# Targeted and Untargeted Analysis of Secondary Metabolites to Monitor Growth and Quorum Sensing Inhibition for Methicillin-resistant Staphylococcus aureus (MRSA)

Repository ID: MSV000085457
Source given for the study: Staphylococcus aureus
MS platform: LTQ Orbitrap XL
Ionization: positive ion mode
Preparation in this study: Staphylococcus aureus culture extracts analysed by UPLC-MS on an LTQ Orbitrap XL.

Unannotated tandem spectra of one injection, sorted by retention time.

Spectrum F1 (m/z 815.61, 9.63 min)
"mz","rel_int"
"559.49","1000"
"783.51","793"
"558.64","628"
"797.17","479"
"572.71","394"
"537.71","337"
"531.51","312"
"557.64","290"
"782.60","261"
"573.48","240"
"754.09","239"
"537.03","235"
"587.48","228"
"545.52","208"
"565.03","194"
"544.42","189"
"560.52","169"
"646.78","158"
"561.39","150"
"532.49","146"
"523.55","140"
"586.55","133"

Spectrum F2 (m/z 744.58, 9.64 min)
"mz","rel_int"
"727.34","1000"
"728.39","537"
"713.71","289"
"463.42","238"
"489.46","220"
"503.09","189"
"701.62","113"
"475.12","108"
"683.45","96"
"716.63","93"
"357.44","88"
"313.24","83"
"488.33","82"
"516.69","81"
"726.66","80"
"491.41","79"
"356.70","76"
"461.38","65"
"643.53","65"
"685.77","53"
"545.56","49"
"309.07","48"

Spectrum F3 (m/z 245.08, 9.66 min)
"mz","rel_int"
"170.97","1000"
"227.11","516"
"217.03","278"
"125.01","198"
"244.91","170"
"119.98","147"
"226.28","146"
"181.13","145"
"228.07","143"
"212.94","127"
"198.11","83"
"153.04","81"
"189.17","73"
"163.14","67"
"96.87","59"
"185.06","54"
"201.10","40"
"143.00","37"
"133.18","35"
"199.07","35"
"174.97","34"
"134.98","31"

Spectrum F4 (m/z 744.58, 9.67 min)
"mz","rel_int"
"727.55","1000"
"489.45","495"
"713.66","344"
"726.57","337"
"463.43","323"
"712.19","306"
"516.48","251"
"517.40","250"
"503.51","186"
"683.44","177"
"461.53","170"
"357.06","164"
"712.82","162"
"709.43","154"
"701.20","151"
"545.56","150"
"488.71","129"
"729.68","123"
"491.30","114"
"602.66","110"
"518.38","105"
"313.28","100"

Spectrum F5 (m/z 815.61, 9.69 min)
"mz","rel_int"
"559.40","1000"
"647.48","657"
"558.45","625"
"646.42","621"
"783.57","481"
"572.52","438"
"797.79","395"
"573.48","375"
"796.61","354"
"537.51","278"
"545.48","272"
"560.46","234"
"557.35","211"
"531.48","207"
"544.60","193"
"587.46","184"
"551.47","181"
"532.45","170"
"782.63","156"
"571.52","142"
"753.55","140"
"586.50","135"

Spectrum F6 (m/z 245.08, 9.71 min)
"mz","rel_int"
"170.97","1000"
"217.01","572"
"227.11","560"
"213.00","279"
"120.01","269"
"226.19","196"
"228.00","156"
"180.97","130"
"188.93","124"
"245.17","111"
"199.18","109"
"125.00","107"
"203.13","101"
"191.85","99"
"211.22","89"
"200.38","85"
"230.12","84"
"157.14","79"
"138.99","79"
"216.02","77"
"153.05","68"
"186.21","67"

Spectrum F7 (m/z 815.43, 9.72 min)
"mz","rel_int"
"646.45","1000"
"559.50","931"
"573.51","570"
"647.52","541"
"558.56","360"
"782.74","323"
"783.70","286"
"545.52","246"
"537.51","240"
"560.52","237"
"587.49","237"
"572.47","227"
"797.19","207"
"586.52","175"
"532.49","148"
"531.56","145"
"530.80","121"
"551.37","112"
"550.43","107"
"574.39","104"
"544.53","88"
"293.24","88"

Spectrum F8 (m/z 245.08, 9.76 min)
"mz","rel_int"
"170.93","1000"
"217.10","498"
"227.11","433"
"212.98","293"
"119.89","165"
"245.06","165"
"226.31","151"
"175.21","126"
"228.02","105"
"215.19","98"
"124.90","97"
"181.08","81"
"153.14","74"
"184.97","72"
"132.00","69"
"189.14","69"
"134.96","68"
"96.95","60"
"230.76","59"
"85.98","58"
"191.75","52"
"186.12","49"

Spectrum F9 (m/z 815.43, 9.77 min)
"mz","rel_int"
"559.47","1000"
"783.57","498"
"558.61","471"
"573.49","415"
"782.53","385"
"647.63","337"
"537.45","336"
"587.39","314"
"797.30","310"
"646.41","307"
"557.86","286"
"538.59","226"
"771.59","201"
"572.47","174"
"586.55","167"
"545.49","160"
"530.56","149"
"531.43","147"
"565.51","137"
"543.56","125"
"560.31","125"
"313.10","124"

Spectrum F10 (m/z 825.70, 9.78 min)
"mz","rel_int"
"571.51","1000"
"573.51","350"
"572.41","303"
"549.50","296"
"599.47","253"
"313.23","200"
"545.49","198"
"551.53","195"
"585.54","185"
"795.59","158"
"809.64","117"
"550.77","91"
"543.37","88"
"570.58","80"
"544.72","78"
"574.54","68"
"557.47","66"
"546.63","64"
"523.51","54"
"796.57","53"
"552.52","51"
"548.59","49"

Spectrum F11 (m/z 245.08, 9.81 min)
"mz","rel_int"
"227.10","1000"
"217.08","999"
"171.09","989"
"226.29","554"
"120.01","404"
"213.08","347"
"245.26","284"
"228.11","248"
"185.13","222"
"212.30","177"
"192.02","171"
"201.00","157"
"181.32","149"
"125.09","141"
"146.75","138"
"170.46","127"
"230.11","124"
"199.24","122"
"135.05","119"
"144.97","108"
"187.10","97"
"97.06","73"

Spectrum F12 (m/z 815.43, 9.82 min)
"mz","rel_int"
"559.45","1000"
"558.43","387"
"783.71","323"
"573.58","279"
"587.65","277"
"537.46","256"
"782.65","254"
"557.32","242"
"572.78","200"
"551.53","178"
"545.69","171"
"796.90","147"
"536.40","143"
"560.45","129"
"538.57","124"
"531.40","118"
"571.58","114"
"544.59","109"
"585.78","109"
"586.60","106"
"797.64","101"
"753.69","92"

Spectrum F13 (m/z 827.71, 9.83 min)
"mz","rel_int"
"571.42","1000"
"573.44","431"
"572.48","336"
"551.43","305"
"549.59","265"
"795.70","225"
"809.65","199"
"545.48","192"
"599.35","165"
"313.38","163"
"585.52","155"
"544.72","136"
"543.49","107"
"557.47","104"
"577.68","97"
"523.53","92"
"574.56","92"
"810.74","84"
"563.42","81"
"796.56","72"
"550.58","69"
"537.56","65"

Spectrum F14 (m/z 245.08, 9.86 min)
"mz","rel_int"
"217.14","1000"
"213.14","771"
"120.08","668"
"227.13","643"
"226.28","596"
"170.91","581"
"192.08","284"
"245.02","232"
"228.11","231"
"201.30","169"
"212.17","152"
"200.16","146"
"216.25","131"
"230.23","109"
"185.08","94"
"189.30","91"
"134.98","87"
"209.14","86"
"215.10","85"
"188.18","72"
"131.97","69"
"181.15","66"

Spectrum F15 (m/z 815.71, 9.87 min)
"mz","rel_int"
"559.50","1000"
"573.45","563"
"647.50","510"
"537.44","423"
"558.57","422"
"545.48","267"
"587.47","261"
"783.70","243"
"560.67","221"
"551.46","215"
"586.50","192"
"572.32","190"
"557.67","184"
"797.82","179"
"782.52","163"
"531.38","117"
"536.69","115"
"538.43","109"
"532.46","103"
"565.55","100"
"550.67","86"
"571.25","83"

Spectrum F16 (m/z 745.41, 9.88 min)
"mz","rel_int"
"713.65","1000"
"517.44","660"
"489.45","471"
"712.54","423"
"726.74","357"
"516.64","307"
"727.70","283"
"495.41","271"
"545.66","258"
"463.25","248"
"503.27","247"
"475.15","191"
"587.62","183"
"461.37","175"
"601.64","163"
"531.51","147"
"462.58","137"
"488.46","131"
"250.28","120"
"585.49","107"
"523.61","104"
"685.49","103"

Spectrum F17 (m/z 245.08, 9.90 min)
"mz","rel_int"
"227.06","1000"
"226.18","993"
"171.10","706"
"217.01","688"
"213.04","518"
"119.94","410"
"244.99","281"
"212.38","264"
"185.00","215"
"199.52","197"
"198.05","171"
"228.11","170"
"142.80","137"
"112.83","133"
"85.95","102"
"167.10","100"
"200.84","89"
"172.88","80"
"124.91","77"
"160.97","76"
"195.13","68"
"174.91","66"

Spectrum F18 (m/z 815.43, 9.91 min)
"mz","rel_int"
"647.52","1000"
"559.51","606"
"573.57","362"
"558.46","323"
"537.34","297"
"783.50","274"
"572.46","168"
"782.43","158"
"796.47","124"
"545.51","118"
"797.65","114"
"587.64","109"
"551.41","100"
"586.55","99"
"530.82","85"
"557.53","81"
"571.64","79"
"544.51","76"
"565.73","65"
"538.52","63"
"531.60","61"
"585.42","60"

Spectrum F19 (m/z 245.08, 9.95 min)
"mz","rel_int"
"227.09","1000"
"213.09","979"
"217.14","659"
"226.14","615"
"171.01","532"
"120.07","369"
"216.35","328"
"201.03","257"
"199.06","232"
"244.98","198"
"192.03","156"
"214.90","148"
"180.98","115"
"228.09","95"
"125.01","92"
"132.89","85"
"119.27","83"
"160.92","80"
"162.87","76"
"183.04","70"
"187.05","69"
"147.08","66"

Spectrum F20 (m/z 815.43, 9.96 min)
"mz","rel_int"
"559.40","1000"
"647.49","735"
"573.45","463"
"537.21","370"
"558.39","356"
"587.52","318"
"783.63","270"
"797.68","260"
"551.66","246"
"545.49","236"
"531.43","233"
"796.50","217"
"782.74","181"
"586.49","143"
"543.45","125"
"572.60","120"
"574.44","112"
"601.63","99"
"752.93","90"
"278.27","87"
"467.22","86"
"560.47","78"

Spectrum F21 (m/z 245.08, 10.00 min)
"mz","rel_int"
"213.04","1000"
"227.13","950"
"217.06","917"
"226.06","748"
"170.97","562"
"198.96","493"
"120.01","384"
"215.19","328"
"201.17","261"
"197.81","249"
"245.04","244"
"214.26","234"
"204.03","200"
"200.43","194"
"161.17","173"
"189.08","161"
"181.11","147"
"212.12","143"
"228.19","139"
"76.11","131"
"216.16","123"
"184.05","122"

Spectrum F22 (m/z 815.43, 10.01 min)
"mz","rel_int"
"559.52","1000"
"783.09","736"
"558.44","633"
"573.54","519"
"537.47","485"
"572.57","482"
"587.56","399"
"797.61","355"
"647.41","302"
"796.61","275"
"783.85","230"
"560.63","228"
"586.41","223"
"551.43","198"
"550.31","152"
"561.61","148"
"532.47","147"
"531.45","140"
"538.49","138"
"565.56","135"
"545.52","135"
"658.76","132"

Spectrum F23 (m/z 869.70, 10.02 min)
"mz","rel_int"
"702.53","1000"
"839.73","498"
"838.81","467"
"614.51","423"
"615.47","383"
"703.54","363"
"586.61","341"
"853.67","314"
"701.82","277"
"587.43","254"
"592.73","236"
"852.64","219"
"601.72","201"
"629.46","198"
"599.61","188"
"829.14","179"
"559.06","172"
"613.59","163"
"616.46","139"
"591.54","136"
"628.48","132"
"643.63","130"
